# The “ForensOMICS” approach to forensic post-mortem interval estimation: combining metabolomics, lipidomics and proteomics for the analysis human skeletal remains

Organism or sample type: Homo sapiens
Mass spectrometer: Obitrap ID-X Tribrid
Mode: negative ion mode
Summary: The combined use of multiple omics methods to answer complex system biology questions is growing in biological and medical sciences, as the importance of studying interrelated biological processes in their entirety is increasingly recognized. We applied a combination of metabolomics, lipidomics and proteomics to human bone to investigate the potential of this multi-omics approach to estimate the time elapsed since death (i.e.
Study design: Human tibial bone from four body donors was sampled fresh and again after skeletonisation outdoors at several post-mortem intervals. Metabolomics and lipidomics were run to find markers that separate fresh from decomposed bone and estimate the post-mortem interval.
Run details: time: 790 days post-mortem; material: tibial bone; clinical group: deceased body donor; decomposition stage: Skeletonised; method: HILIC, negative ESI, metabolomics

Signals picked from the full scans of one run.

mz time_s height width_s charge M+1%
413.238 107 1.1e5 8 - -
463.325 107 1.0e5 11 1 33
426.270 107 6.1e4 8 - -
355.233 107 5.6e4 3 - -
612.951 107 5.3e4 8 - -
456.281 107 5.2e4 5 - -
375.223 107 4.7e4 7 - -
488.271 107 4.5e4 8 - -
468.281 107 4.5e4 8 - -
610.352 107 4.0e4 7 - -
454.301 107 3.3e4 8 - -
396.259 108 7.8e4 3 - -
443.249 108 7.6e4 8 - -
585.359 108 6.3e4 7 - -
498.290 108 5.2e4 9 - -
662.948 108 5.1e4 6 - -
655.365 108 5.1e4 8 - -
486.292 108 4.9e4 8 - -
569.100 108 4.5e4 6 - -
438.269 108 4.0e4 6 - -
637.088 108 3.6e4 5 - -
408.223 108 3.4e4 2 - -
354.029 108 3.3e4 3 - -
444.281 108 1.2e5 6 - -
377.002 108 9.5e4 8 - -
427.254 108 9.5e4 7 - -
379.208 108 8.4e4 8 - -
371.228 108 5.8e4 9 - -
390.889 108 5.1e4 9 - -
552.309 108 5.1e4 4 - -
613.355 108 4.9e4 7 - -
459.243 108 4.8e4 6 - -
489.213 108 4.0e4 5 - -
567.349 108 3.8e4 5 - -
662.837 108 3.6e4 8 - -
608.337 108 2.7e4 5 - -
359.228 108 2.3e4 6 - -
728.417 109 9.4e4 8 1 64
651.103 109 9.2e4 7 - -
596.336 109 6.3e4 8 - -
643.440 109 5.7e4 6 - -
512.307 109 5.1e4 5 - -
521.911 109 4.5e4 7 - -
539.318 109 4.4e4 9 - -
377.159 109 4.2e4 6 - -
441.233 109 4.1e4 6 - -
659.351 109 3.9e4 8 - -
509.007 109 3.6e4 19 - -
411.259 109 3.4e4 5 - -
565.297 109 3.1e4 5 - -
514.323 109 3.0e4 6 - -
372.212 109 2.8e4 5 - -
501.307 109 2.4e4 4 - -
514.891 109 1.2e5 11 - -
649.378 109 1.0e5 6 1 61
707.281 109 1.0e5 10 - -
387.259 109 9.6e4 7 - -
400.907 109 9.4e4 8 - -
442.265 109 8.7e4 9 - -
565.333 109 7.8e4 8 - -
501.113 109 7.7e4 5 - -
413.157 109 6.1e4 5 - -
712.423 109 5.8e4 8 - -
787.077 109 5.1e4 6 - -
683.395 109 4.9e4 7 - -
624.371 109 4.6e4 6 - -
855.065 109 4.5e4 4 - -
480.280 109 4.4e4 7 - -
358.197 109 4.2e4 4 - -
489.289 109 4.0e4 6 - -
429.270 109 3.9e4 6 - -
458.158 109 3.9e4 6 - -
600.374 109 3.8e4 14 - -
775.268 109 3.2e4 8 - -
395.128 109 2.6e4 4 - -
353.230 109 2.5e4 7 - -
446.904 110 1.2e5 9 - -
395.228 110 9.7e4 6 - -
433.126 110 9.2e4 6 - -
385.244 110 9.0e4 6 - -
423.007 110 7.9e4 11 - -
558.999 110 7.8e4 6 - -
614.200 110 7.4e4 6 - -
719.090 110 7.3e4 6 - -
467.262 110 6.1e4 15 - -
437.059 110 6.0e4 4 - -
397.280 110 5.4e4 6 - -
425.238 110 5.2e4 6 - -
434.251 110 4.9e4 6 - -
954.978 110 4.7e4 5 - -
482.296 110 4.6e4 8 - -
531.338 110 4.5e4 4 - -
447.196 110 4.2e4 3 - -
515.180 110 3.7e4 9 - -
401.923 110 3.4e4 7 - -
445.045 110 3.3e4 6 - -
798.810 110 3.3e4 7 - -
530.865 110 2.7e4 7 - -
472.312 111 1.2e5 6 - -
378.916 111 1.2e5 12 - -
369.249 111 1.0e5 8 - -
358.991 111 8.4e4 9 1 24
500.307 111 8.2e4 10 - -
470.296 111 7.3e4 5 - -
808.831 111 4.3e4 7 - -
405.225 111 3.8e4 7 - -
576.969 111 3.8e4 6 - -
364.217 111 3.6e4 7 - -
526.866 111 3.3e4 11 - -
471.279 111 3.1e4 6 - -
637.387 111 3.0e4 6 - -
407.201 111 3.0e4 9 - -
672.856 111 8.8e4 7 - -
625.409 111 8.8e4 8 - -
443.285 111 8.5e4 8 - -
425.274 111 8.0e4 7 - -
792.856 111 7.8e4 7 - -
363.214 111 7.6e4 11 - -
740.843 111 7.6e4 7 - -
455.285 111 5.7e4 5 - -
434.989 111 5.3e4 8 - -
373.244 111 4.8e4 8 - -
503.306 111 4.6e4 7 - -
374.905 111 4.5e4 9 - -
423.259 111 3.9e4 6 - -
557.262 111 3.8e4 5 - -
646.854 111 3.8e4 9 - -
718.852 111 3.7e4 9 - -
406.269 111 3.5e4 9 - -
517.199 111 3.5e4 8 - -
382.228 111 2.6e4 10 - -
360.189 111 2.4e4 11 - -
449.211 112 4.6e4 11 - -
603.259 112 3.9e4 9 - -
493.317 112 3.7e4 13 - -
730.823 112 3.1e4 7 - -
519.064 112 2.7e4 7 - -
582.878 112 1.0e5 11 - -
649.264 112 9.1e4 8 1 34
505.049 112 7.0e4 26 - -
458.877 112 4.5e4 13 - -
413.275 112 4.5e4 8 - -
427.173 112 3.8e4 9 - -
501.285 112 2.5e4 11 - -
487.001 113 1.2e5 8 - -
697.411 113 1.1e5 11 1 62
733.106 113 7.7e4 6 - -
992.104 113 6.1e4 6 1 67
650.865 113 5.4e4 10 - -
726.438 113 5.3e4 8 - -
578.866 113 5.1e4 11 - -
535.363 113 5.0e4 16 - -
601.393 113 4.9e4 11 - -
740.454 113 4.4e4 8 - -
361.164 113 3.1e4 5 - -
415.290 114 5.9e4 7 - -
623.375 114 5.4e4 7 - -
784.389 114 5.1e4 9 - -
417.218 114 4.8e4 8 - -
510.879 114 4.6e4 11 - -
710.446 114 4.0e4 11 - -
566.964 114 3.8e4 21 - -
529.267 114 3.6e4 4 - -
594.852 114 3.5e4 3 - -
391.035 114 2.7e4 5 - -
395.165 114 2.6e4 6 - -
884.974 114 2.5e4 7 - -
598.851 114 2.5e4 6 - -
369.262 114 2.3e4 6 - -
397.224 114 1.0e5 9 - -
441.250 114 9.2e4 9 - -
523.059 114 3.8e4 22 - -
513.076 114 3.6e4 6 - -
738.398 114 3.2e4 5 - -
369.285 114 2.5e4 4 - -
756.448 115 1.2e5 7 1 45
801.093 115 5.7e4 5 - -
625.054 115 4.5e4 6 1 61
624.319 115 3.9e4 6 - -
545.118 115 3.6e4 6 - -
361.204 115 3.3e4 6 - -
431.278 115 3.1e4 12 - -
383.142 115 2.6e4 7 - -
665.119 115 1.1e5 5 - -
766.430 115 7.9e4 5 1 32
684.426 115 5.6e4 13 - -
791.263 115 5.1e4 3 - -
757.278 115 4.6e4 3 - -
869.079 115 3.7e4 4 - -
431.218 115 3.5e4 3 - -
651.375 115 3.2e4 3 - -
477.131 115 2.9e4 3 - -
504.008 115 2.7e4 3 - -
535.100 115 2.7e4 2 - -
625.259 115 2.4e4 9 - -
613.105 115 2.4e4 4 - -
812.420 116 1.3e5 6 1 59
495.200 116 1.1e5 6 1 24
978.627 116 5.3e4 5 1 51
579.066 116 5.2e4 9 1 53
